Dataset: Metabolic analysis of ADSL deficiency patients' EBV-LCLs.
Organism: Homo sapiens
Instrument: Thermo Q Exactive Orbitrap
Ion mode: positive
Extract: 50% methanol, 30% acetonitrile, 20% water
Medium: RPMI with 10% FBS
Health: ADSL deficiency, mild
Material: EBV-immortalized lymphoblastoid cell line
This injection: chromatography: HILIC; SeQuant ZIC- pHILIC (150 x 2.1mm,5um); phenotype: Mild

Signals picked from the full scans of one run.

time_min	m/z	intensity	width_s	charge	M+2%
0.26	143.082	4.8e6	60	-	-
0.28	118.086	6.4e6	62	-	-
0.28	166.098	5.9e6	55	-	-
0.36	83.060	6.0e6	33	-	-
0.43	101.071	9.5e6	8	-	-
0.64	101.071	9.7e6	15	-	-
0.64	165.114	3.5e6	60	-	-
0.64	114.091	1.1e6	41	-	-
0.76	83.060	6.2e6	44	-	-
0.91	101.071	7.3e6	10	-	-
0.93	171.113	7.8e6	56	-	-
1.08	146.980	1.5e6	74	-	-
1.10	144.982	3.4e6	66	-	-
1.21	766.563	1.6e6	6	1	-
1.23	838.559	2.2e6	9	1	-
1.23	836.544	1.7e6	9	1	-
1.23	814.560	1.0e6	7	1	-
1.25	790.560	5.7e6	7	1	49
1.25	762.529	1.6e6	7	1	40
1.25	788.544	1.6e6	9	1	-
1.25	880.591	1.2e6	7	1	-
1.27	750.541	2.4e6	14	1	-
1.27	770.568	1.7e6	10	1	-
1.27	794.567	1.7e6	17	-	-
1.27	680.481	1.2e6	10	1	-
1.27	460.294	9.5e5	7	-	-
1.29	748.526	2.2e6	15	1	-
1.29	547.458	2.1e6	10	1	-
1.29	752.556	1.8e6	14	1	-
1.29	776.555	1.5e6	10	1	-
1.29	840.645	1.4e6	10	-	-
1.29	820.620	1.2e6	15	1	-
1.29	773.624	1.2e6	24	-	-
1.29	716.522	1.2e6	10	1	-
1.29	575.489	1.1e6	7	1	-
1.29	610.185	9.4e5	9	-	-
1.31	810.600	1.1e7	16	1	-
1.31	391.284	9.7e6	12	1	-
1.31	808.584	7.4e6	14	1	-
1.31	720.589	5.1e6	20	1	17
1.31	744.553	4.5e6	16	1	-
1.31	836.615	4.0e6	14	1	-
1.31	806.569	3.5e6	16	1	-
1.31	756.553	2.9e6	16	1	-
1.31	84.507	2.7e6	15	-	-
1.31	794.604	2.6e6	11	1	-
1.31	800.615	2.4e6	20	1	-
1.31	768.591	1.9e6	14	1	-
1.31	724.528	1.9e6	15	1	-
1.31	774.635	1.6e6	19	-	-
1.31	766.535	1.5e6	12	1	-
1.31	798.598	1.3e6	15	1	-
1.31	87.398	1.1e6	16	-	-
1.31	84.619	1.1e6	17	-	-
1.31	81.393	1.0e6	16	-	-
1.33	760.584	1.4e8	17	1	13
1.33	732.554	6.9e7	17	1	-
1.33	786.600	6.7e7	16	1	-
1.33	758.569	3.2e7	17	1	-
1.33	788.615	3.2e7	22	1	12
1.33	706.538	3.0e7	17	1	12
1.33	784.584	1.3e7	16	1	-
1.33	812.615	1.0e7	16	1	-
1.33	746.605	1.0e7	19	1	15
1.33	718.574	9.3e6	17	1	-
1.33	746.568	9.1e6	19	1	23
1.33	814.631	9.1e6	17	1	20
1.33	782.569	6.2e6	15	1	-
1.33	730.538	5.7e6	16	1	-
1.33	774.599	4.4e6	20	1	9
1.33	834.600	4.4e6	16	1	-
1.33	84.509	3.9e6	14	-	-
1.33	772.584	3.7e6	20	1	-
1.33	718.538	3.2e6	17	1	-
1.33	720.552	3.1e6	17	1	19
1.33	832.584	2.8e6	14	1	-
1.33	838.630	2.7e6	15	1	-
1.33	744.589	2.7e6	16	1	-
1.33	796.619	1.9e6	19	1	-
1.33	700.572	1.8e6	14	1	-
1.33	770.604	1.6e6	19	1	-
1.33	87.400	1.4e6	15	-	-
1.33	798.634	1.2e6	14	1	-
1.33	149.023	1.1e6	21	-	-
1.33	778.573	1.1e6	11	1	-
1.33	796.582	1.0e6	16	1	-
1.36	734.569	4.2e7	17	1	11
1.36	378.249	1.5e7	14	1	2
1.36	361.222	1.4e7	12	1	-
1.36	704.523	5.8e6	14	1	-
1.36	704.579	3.7e6	17	1	-
1.36	692.558	3.3e6	16	1	12
1.36	678.506	2.5e6	17	1	-
1.36	81.394	1.8e6	14	-	-
1.36	84.620	1.7e6	15	-	-
1.36	409.281	1.5e6	10	-	-
1.36	780.552	1.4e6	16	1	-
1.36	792.589	1.3e6	16	-	-
1.38	383.204	2.3e6	17	1	-
1.38	751.510	2.2e6	11	1	-
1.38	772.620	2.2e6	20	-	-
1.38	813.682	1.9e6	26	1	18
1.38	393.328	1.5e6	12	-	-
1.38	716.558	1.3e6	15	-	-
1.38	393.237	1.3e6	12	-	-
1.38	392.254	9.4e5	11	-	-
1.40	768.537	2.8e7	11	1	10
1.40	393.501	1.3e6	9	-	-
1.42	393.286	8.6e8	14	1	3
1.42	376.259	1.5e8	14	1	2
1.42	703.575	9.2e6	20	-	-
1.42	407.301	8.1e6	15	1	-
1.42	434.312	3.2e6	17	1	-
1.42	98.320	1.8e6	14	-	-
1.42	773.492	9.5e5	14	1	-
1.44	476.323	3.8e6	19	1	-
1.44	432.238	1.9e6	12	1	-
1.44	415.212	1.2e6	15	-	-
1.44	479.323	1.1e6	39	-	-
1.44	393.076	9.7e5	16	-	-
1.46	421.317	2.9e6	20	1	-
1.48	524.372	1.5e6	12	1	-
1.48	404.207	1.2e6	11	1	-
1.48	608.385	1.2e6	10	1	-
1.48	352.132	1.1e6	7	-	-
1.48	398.241	1.1e6	19	-	-
1.48	652.411	9.4e5	9	-	-
1.50	335.106	7.8e6	7	1	-
1.50	160.043	2.9e6	7	-	-
1.50	176.071	1.5e6	6	-	-
1.52	449.349	1.7e6	20	1	-
1.52	564.359	1.7e6	10	1	-
1.52	520.333	1.6e6	9	1	-
1.54	496.340	2.5e6	11	1	-
1.54	476.306	1.7e6	9	1	-
1.54	522.356	1.4e6	11	1	-
1.54	244.191	1.1e6	5	-	-
1.56	432.280	2.1e6	7	1	-
1.56	371.327	1.2e6	9	1	-
1.56	290.160	9.6e5	9	-	-
1.58	388.254	2.0e6	7	-	-
1.58	226.144	1.8e6	6	-	-
1.60	343.296	3.9e6	6	1	-
1.60	344.228	1.8e6	6	-	-
1.60	207.124	1.2e6	12	-	-
1.60	172.133	1.1e6	7	-	-
1.62	171.113	1.2e7	11	-	-
1.62	83.060	5.7e6	9	-	-
1.62	302.196	3.7e6	5	-	-
1.62	239.139	3.6e6	10	1	-
1.62	300.202	1.7e6	5	-	-
1.65	189.114	7.9e6	7	1	-
1.65	247.167	4.4e6	6	1	-
1.65	195.123	3.3e6	6	-	-
1.65	146.118	2.0e6	7	-	-
1.65	239.149	1.9e6	5	-	-
1.65	170.118	1.6e6	4	1	-
1.65	256.175	1.1e6	5	-	-
1.67	144.982	3.5e6	19	-	-
1.67	155.082	1.1e6	9	-	-
1.69	171.113	1.7e7	6	1	-
1.69	124.087	1.0e7	17	-	-
1.69	190.107	6.9e6	19	1	-
1.71	271.075	2.1e6	9	1	-
1.71	246.170	2.0e6	7	1	-
1.71	141.114	1.3e6	37	-	-
1.71	139.018	1.0e6	9	-	-
1.73	172.097	3.6e6	22	-	-
1.75	212.095	5.5e7	25	1	5
1.75	220.118	6.0e6	10	1	-
1.75	144.982	4.1e6	9	-	-
1.75	125.071	3.6e6	11	1	-
1.77	194.085	5.5e6	24	-	-
1.81	212.091	1.0e6	20	-	-
1.83	232.154	4.5e6	9	1	-
1.83	369.352	2.7e6	21	1	-
1.85	104.071	1.1e7	27	1	-
1.85	234.077	6.9e6	29	-	-
1.85	148.097	1.5e6	45	1	-
2.00	114.091	2.1e6	25	-	-
2.06	172.097	3.5e6	5	-	-
2.14	166.098	3.8e6	9	-	-
2.19	83.060	7.9e6	37	-	-
2.21	143.082	4.0e6	60	-	-
2.21	185.129	2.4e6	31	-	-
2.21	155.082	1.1e6	25	-	-
2.23	146.980	3.1e6	10	-	-
2.23	195.123	1.6e6	15	-	-
2.31	172.097	7.0e6	14	1	-
2.31	114.091	3.5e6	21	-	-
2.31	151.097	1.9e6	14	1	-
2.33	232.154	2.9e6	11	1	-
2.33	160.076	2.3e6	25	1	-
2.33	220.118	1.7e6	12	1	-
2.33	218.139	1.5e6	29	1	-
2.35	128.954	1.8e6	30	-	-
2.52	144.982	6.8e6	246	1	43
2.52	104.107	3.4e6	11	1	-
2.52	86.096	2.4e6	7	1	-
2.52	233.915	1.2e6	15	-	-
2.52	235.913	9.7e5	25	-	-
2.52	102.091	9.5e5	14	-	-
2.54	189.114	1.5e7	12	1	-
2.54	166.098	1.0e7	14	1	1
2.54	143.082	6.7e6	12	1	-
2.54	207.124	2.2e6	17	1	-
2.54	88.076	1.6e6	77	-	-
2.54	230.140	1.2e6	21	1	-
2.56	225.135	1.4e6	6	-	-
2.56	302.196	1.4e6	6	1	-
2.58	202.180	7.0e7	5	1	-
2.58	124.087	6.6e7	5	1	-
2.58	293.243	6.1e7	5	1	1
2.58	247.167	1.4e7	4	1	-
2.58	239.139	8.8e6	6	1	1
2.58	83.060	8.0e6	34	-	-
2.58	231.124	2.2e6	6	1	-
2.58	343.295	1.8e6	5	-	-
2.58	496.340	1.6e6	5	-	-
2.58	261.121	1.5e6	7	1	-
2.58	160.133	1.1e6	5	-	-
2.58	524.371	1.0e6	5	-	-
2.58	306.181	1.0e6	5	-	-
2.58	482.324	9.3e5	5	1	-
2.60	123.055	6.5e7	5	1	-
2.60	101.071	2.8e7	6	1	-
2.60	118.086	2.3e7	7	1	-
2.60	125.071	1.1e7	5	-	-
2.60	165.114	8.1e6	7	1	-
2.60	167.093	5.6e6	5	-	-
2.60	139.050	5.5e6	5	1	-
2.60	188.092	4.5e6	6	-	-
2.60	121.040	4.0e6	5	-	-
2.60	170.118	3.2e6	5	-	-
2.60	204.123	2.6e6	5	-	-
2.60	229.155	2.3e6	5	-	-
2.60	298.097	1.9e6	5	-	-
2.60	188.128	1.9e6	5	-	-
2.60	213.113	1.8e6	6	1	-
2.60	152.071	1.8e6	13	-	-
2.60	161.071	1.7e6	5	-	-
2.60	170.092	1.6e6	6	-	-
2.60	161.092	1.2e6	5	-	-
2.60	326.378	1.2e6	6	1	-
2.60	263.096	1.1e6	5	-	-
2.60	290.269	9.9e5	5	-	-
2.62	271.075	1.7e7	6	1	4
2.62	168.066	3.0e6	6	1	-
2.62	150.055	1.4e6	6	1	-
2.69	246.170	8.5e6	9	1	-
2.71	170.081	1.9e7	9	1	1
2.73	171.113	7.5e6	11	-	-
2.77	143.082	5.6e6	9	-	-
2.79	146.980	2.8e6	16	-	-
2.79	114.091	1.0e6	13	-	-
2.81	220.118	1.4e7	24	1	1
2.81	242.100	1.9e6	25	1	-
2.90	83.060	5.8e6	8	-	-
2.94	232.154	3.0e7	11	1	1
2.94	402.358	9.8e5	28	1	-
2.96	304.300	1.0e6	29	1	-
3.02	124.087	9.6e6	69	-	-
3.02	171.113	9.4e6	49	-	-
3.02	166.098	7.0e6	54	-	-
3.02	143.082	5.3e6	47	-	-
3.02	146.980	2.8e6	39	-	-
3.02	198.087	1.7e6	24	-	-
3.02	128.954	1.7e6	69	-	-
3.08	150.113	3.9e6	29	1	-
3.11	180.102	2.5e6	13	1	3
3.17	268.104	4.1e6	11	1	-
3.19	83.060	6.6e6	18	-	-
3.25	114.091	1.1e6	28	-	-
3.36	83.060	6.4e6	24	-	-
3.36	165.114	3.8e6	53	-	-
3.36	136.062	1.1e6	16	-	-
3.38	101.071	1.2e7	14	-	-
3.50	114.066	5.4e7	12	1	-
3.50	218.139	3.7e7	14	1	1
3.50	136.048	2.9e6	12	1	-
3.50	227.125	2.7e6	9	1	-
3.50	141.114	9.5e5	84	-	-
3.57	166.072	1.3e6	12	1	-
3.57	104.107	1.1e6	24	-	-
3.57	210.134	9.8e5	14	-	-
3.63	171.113	8.2e6	9	-	-
3.63	120.081	3.9e6	6	-	-
3.63	165.114	3.4e6	10	-	-
3.63	114.091	9.8e5	5	-	-
3.69	166.086	1.5e7	10	1	-
3.69	146.980	2.2e6	9	-	-
3.69	114.091	1.1e6	9	-	-
3.71	120.081	4.5e6	11	1	-
3.73	101.071	1.1e7	9	-	-
3.77	104.071	5.7e6	79	-	-
3.77	130.050	5.1e6	6	-	-
3.80	143.082	4.5e6	49	-	-
3.88	171.113	8.9e6	12	-	-
3.90	171.076	1.4e6	31	1	-
3.92	219.097	4.4e6	32	1	2
3.92	241.079	1.5e6	29	1	-
3.94	130.050	7.6e6	29	1	-
3.94	137.046	2.1e6	12	1	-
3.94	159.028	1.3e6	12	-	-
4.02	101.071	9.4e6	9	-	-
4.02	276.101	1.4e6	16	1	-
4.07	88.076	1.2e6	12	-	-
4.07	144.102	9.7e5	17	1	-
4.11	228.098	1.9e6	16	1	-
4.13	112.051	7.7e6	12	-	-
4.15	250.080	1.4e6	15	1	-
4.17	114.091	9.5e5	11	-	-
4.21	133.106	2.7e6	5	-	-
4.25	234.077	5.6e6	159	-	-
4.27	133.105	4.0e6	12	-	-
4.29	83.060	6.6e6	41	-	-
4.29	173.128	1.3e6	17	1	-
4.29	189.087	1.0e6	31	1	-
4.32	114.091	9.7e5	9	-	-
4.36	119.090	1.6e6	9	-	-
4.40	162.076	2.8e6	20	1	-
4.42	204.123	1.6e8	19	1	1
4.42	124.087	8.6e6	19	-	-
4.42	166.097	5.6e6	14	-	-
4.42	104.107	1.2e6	9	-	-
4.46	204.115	1.0e6	14	-	-
4.50	146.980	2.5e6	72	-	-
4.50	88.076	1.3e6	11	-	-
4.50	123.055	9.8e5	15	-	-
4.52	124.087	9.4e6	16	-	-
4.52	143.082	4.7e6	15	-	-
4.52	127.073	1.2e6	13	-	-
4.61	118.086	1.5e8	18	1	-
4.65	118.083	9.9e5	18	-	-
4.69	86.096	5.3e6	16	1	-
4.69	143.082	4.5e6	5	-	-
4.71	132.102	6.0e7	19	1	-
4.71	83.060	7.2e6	28	-	-
4.78	123.055	1.6e6	37	-	-
4.78	114.091	1.2e6	35	-	-
4.78	81.045	9.4e5	92	-	-
4.84	139.050	1.5e6	10	-	-
4.86	119.090	1.5e6	8	-	-
4.90	150.058	7.7e6	20	-	-
4.90	248.149	1.7e6	20	1	-
4.90	133.032	1.6e6	22	1	5
4.90	141.114	9.5e5	15	-	-
4.93	143.082	4.9e6	14	-	-
4.95	139.050	1.8e6	23	-	-
4.97	203.139	2.0e6	20	-	-
5.03	88.076	1.3e6	23	-	-
5.05	171.113	8.8e6	39	-	-
5.05	125.071	2.9e6	105	-	-
5.05	128.954	1.8e6	99	-	-
5.22	101.071	1.4e7	18	-	-
5.22	124.087	9.6e6	62	-	-
5.22	83.060	7.3e6	15	-	-
5.22	165.114	3.8e6	170	-	-
5.24	143.082	5.2e6	37	-	-
5.24	205.097	9.9e5	19	-	-
5.35	88.076	1.2e6	9	-	-
5.37	83.060	5.6e6	8	-	-
5.45	88.076	1.1e6	8	-	-
5.47	236.149	1.1e6	23	1	-
5.54	146.980	2.8e6	19	-	-
5.54	88.076	1.0e6	5	-	-
5.56	83.060	6.7e6	9	-	-
5.56	141.114	9.9e5	86	-	-
5.62	114.091	1.1e6	48	-	-
5.62	88.076	1.1e6	10	-	-
5.64	171.113	9.5e6	48	-	-
5.64	166.098	6.4e6	86	-	-
5.64	143.082	5.0e6	16	-	-
5.66	104.071	6.5e6	121	-	-
5.66	148.097	1.5e6	55	-	-
5.81	146.980	2.3e6	6	-	-
5.92	193.118	1.6e6	18	1	-
5.94	80.131	9.0e6	6	-	-
5.96	126.137	7.7e7	8	-	-
5.96	146.980	1.9e6	5	-	-
5.96	88.076	1.3e6	25	-	-
6.04	80.131	1.3e7	8	-	-
6.04	104.071	6.2e6	10	-	-
6.04	125.130	2.4e6	16	-	-
6.04	198.124	9.9e5	21	1	-
6.06	171.113	1.0e7	15	-	-
6.10	83.060	6.8e6	21	-	-
6.10	167.163	3.4e6	20	-	-
6.10	170.092	1.4e6	6	-	-
6.13	126.136	1.3e8	15	1	1
6.13	80.131	1.2e7	10	1	-
6.13	194.085	5.0e6	68	-	-
6.13	364.268	1.3e6	19	-	-
6.15	166.098	4.9e6	15	-	-
6.19	170.092	2.6e6	5	-	-
6.21	143.082	4.6e6	14	-	-
6.25	116.071	1.5e8	6	-	-
6.27	124.087	9.5e6	33	-	-
6.29	101.071	1.1e7	53	-	-
6.29	171.113	9.7e6	18	-	-
